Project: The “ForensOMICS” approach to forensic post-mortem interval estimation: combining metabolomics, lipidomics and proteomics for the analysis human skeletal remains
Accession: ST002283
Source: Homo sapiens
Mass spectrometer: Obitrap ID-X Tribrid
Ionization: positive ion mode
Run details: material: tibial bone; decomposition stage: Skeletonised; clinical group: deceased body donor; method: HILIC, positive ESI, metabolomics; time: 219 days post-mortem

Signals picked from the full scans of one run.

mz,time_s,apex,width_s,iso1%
423.776,44,3.5e4,36,-
510.032,44,3.1e4,4,-
261.130,45,5.7e4,7,-
613.093,45,3.1e4,10,-
721.504,45,1.2e5,27,46
636.778,45,9.8e4,8,-
651.118,45,9.1e4,2,-
611.386,45,8.6e4,9,-
797.996,45,8.0e4,6,-
519.375,45,7.7e4,3,-
464.632,45,7.6e4,2,-
453.784,45,5.6e4,2,-
710.492,45,4.7e4,4,-
924.638,45,4.4e4,12,-
701.558,45,3.8e4,6,-
655.412,45,3.7e4,33,-
556.403,45,3.7e4,6,-
496.875,45,3.6e4,13,-
518.316,45,3.3e4,6,-
125.107,45,3.3e4,6,-
170.096,45,3.1e4,38,-
556.355,45,3.1e4,8,-
888.108,47,3.4e4,18,-
539.382,48,1.5e5,2,-
582.035,48,1.5e5,5,-
568.398,48,1.2e5,9,-
552.684,48,1.1e5,11,-
793.061,48,6.8e4,6,-
305.156,48,5.2e4,8,-
651.787,48,4.6e4,3,-
401.763,48,4.1e4,24,-
627.769,48,4.1e4,7,-
469.797,48,3.9e4,7,-
164.920,48,3.5e4,33,-
705.511,48,3.5e4,8,-
558.916,48,3.3e4,28,-
528.905,48,3.3e4,13,-
886.048,48,3.2e4,17,-
126.058,48,3.1e4,4,-
167.078,48,2.9e4,3,-
578.368,48,2.9e4,5,-
820.508,48,2.9e4,9,-
173.460,52,1.8e5,2,-
858.097,52,1.3e5,51,31
599.879,52,1.2e5,4,-
880.110,52,1.1e5,4,-
626.061,52,7.5e4,3,77
479.642,52,7.1e4,4,-
139.122,52,6.9e4,12,-
822.570,52,6.6e4,2,-
582.591,52,5.9e4,12,-
732.458,52,5.3e4,9,-
776.483,52,5.2e4,4,-
466.409,52,4.4e4,34,-
580.928,52,4.1e4,4,-
651.983,52,4.0e4,12,-
504.337,52,3.9e4,11,-
936.565,52,3.7e4,4,-
386.238,52,3.1e4,12,-
968.163,52,3.1e4,6,-
788.477,52,2.9e4,6,-
539.048,52,1.7e5,3,-
583.407,52,1.1e5,2,-
284.206,52,9.3e4,9,-
622.439,52,9.3e4,7,-
607.762,52,7.4e4,11,62
668.981,52,7.2e4,2,-
416.284,52,7.2e4,3,-
422.383,52,7.0e4,4,-
420.404,52,5.4e4,13,-
641.775,52,4.8e4,4,-
697.438,52,4.7e4,4,-
665.794,52,4.5e4,11,146
600.430,52,4.5e4,12,-
783.560,52,4.5e4,6,-
378.357,52,4.4e4,20,-
364.341,52,4.1e4,4,-
600.381,52,4.0e4,18,-
754.520,52,3.9e4,8,-
298.185,52,3.8e4,26,-
145.985,52,3.6e4,5,-
866.597,52,3.5e4,9,-
474.290,52,3.5e4,15,-
672.408,52,3.1e4,18,-
125.107,52,3.0e4,4,-
644.958,52,2.9e4,5,-
673.494,55,4.4e4,31,-
696.009,55,4.0e4,6,-
328.232,56,9.3e4,13,-
240.180,56,5.0e4,17,-
717.520,56,4.7e4,5,75
460.310,56,4.1e4,10,-
688.482,56,3.5e4,4,-
578.745,56,2.9e4,9,-
740.035,56,2.9e4,16,-
629.468,56,4.2e4,10,97
607.957,58,3.1e4,19,-
695.508,59,5.1e4,15,-
598.418,60,3.9e4,10,-
607.456,60,4.7e4,6,-
